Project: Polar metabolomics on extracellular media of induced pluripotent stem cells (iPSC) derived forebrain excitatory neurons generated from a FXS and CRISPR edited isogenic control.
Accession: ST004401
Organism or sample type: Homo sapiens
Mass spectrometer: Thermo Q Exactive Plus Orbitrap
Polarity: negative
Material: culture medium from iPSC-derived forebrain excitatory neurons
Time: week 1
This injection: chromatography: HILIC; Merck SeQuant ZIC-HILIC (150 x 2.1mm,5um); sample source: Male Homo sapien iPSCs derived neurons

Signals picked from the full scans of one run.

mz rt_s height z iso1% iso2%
367.081 495 3.7e4 - - -
253.121 495 3.7e4 - - -
270.111 495 3.4e4 - - -
346.056 495 3.4e4 - - -
172.097 495 3.2e4 - - -
271.132 495 3.2e4 - - -
283.096 495 3.1e4 - - -
228.990 497 7.2e4 - - -
154.056 497 7.1e4 - - -
239.064 497 6.0e4 - - -
79.956 497 5.6e4 - - -
243.030 497 3.5e4 - - -
381.085 498 1.9e5 - - -
126.002 498 6.8e4 - - -
133.013 498 5.9e4 - - -
151.039 498 4.0e4 - - -
329.078 498 3.2e4 - - -
335.095 498 7.1e4 1 12 -
165.018 499 2.5e5 - - -
103.002 499 2.1e5 - - -
72.992 499 1.5e5 - - -
157.013 499 1.2e5 - - -
146.058 499 1.1e5 - - -
326.129 499 1.0e5 - - -
101.071 499 7.6e4 - - -
481.166 499 4.8e4 1 15 -
361.008 499 4.7e4 - - -
356.150 499 4.5e4 - - -
135.029 499 3.8e4 - - -
357.049 499 3.2e4 - - -
201.089 499 3.1e4 - - -
319.027 499 3.0e4 - - -
459.170 500 5.3e4 - - -
380.089 500 5.2e4 - - -
468.170 500 3.8e4 1 32 -
230.039 501 1.6e5 - - -
239.140 501 1.5e5 - - -
163.024 501 1.3e5 - - -
292.059 501 1.3e5 1 5 3
361.087 501 8.3e4 1 24 -
124.039 501 7.1e4 - - -
201.019 501 6.9e4 - - -
301.059 501 6.5e4 - - -
356.051 501 5.2e4 - - -
103.039 501 4.6e4 - - -
370.087 501 4.5e4 1 13 -
125.010 501 4.4e4 - - -
152.072 501 4.1e4 - - -
118.004 501 3.8e4 - - -
168.014 501 3.4e4 - - -
162.055 501 3.4e4 - - -
278.013 501 3.3e4 - - -
122.032 501 3.2e4 - - -
147.030 502 7.1e4 - - -
199.073 502 7.0e4 - - -
182.046 502 6.1e4 - - -
84.044 502 5.8e4 - - -
311.110 502 3.7e4 - - -
299.098 504 1.4e5 1 9 -
137.046 504 3.1e4 - - -
132.867 504 3.1e4 - - -
466.124 505 2.1e5 1 17 2
114.018 505 1.4e5 - - -
222.098 505 9.4e4 - - -
434.140 505 6.1e4 1 17 -
98.035 505 3.5e4 - - -
100.003 505 3.4e4 - - -
113.034 507 1.9e5 - - -
135.030 507 7.2e4 - - -
117.045 507 3.5e4 - - -
443.140 507 3.4e4 1 16 -
288.070 507 3.2e4 - - -
197.058 507 3.0e4 - - -
267.092 508 1.2e5 - - -
529.159 508 5.8e4 1 21 -
154.055 508 5.8e4 - - -
207.036 508 5.0e4 - - -
153.028 508 3.8e4 - - -
151.039 508 3.2e4 - - -
608.205 508 1.0e5 1 25 7
509.161 508 3.3e4 - - -
365.052 510 1.1e5 - - -
535.152 510 1.1e5 1 24 -
498.184 510 5.5e4 - - -
180.033 510 3.2e4 - - -
308.098 511 1.1e5 - - -
293.099 511 5.0e4 - - -
224.068 511 3.1e4 - - -
377.086 512 2.0e5 1 16 33
367.047 512 5.3e4 - - -
162.959 512 4.4e4 - - -
405.108 513 7.4e4 1 30 -
229.988 513 5.9e4 - - -
227.992 514 1.6e5 - - -
460.168 514 9.4e4 1 17 -
363.091 514 8.5e4 1 13 -
212.067 514 5.8e4 - - -
295.102 514 4.3e4 - - -
262.985 515 4.9e4 - - -
265.084 515 4.2e4 - - -
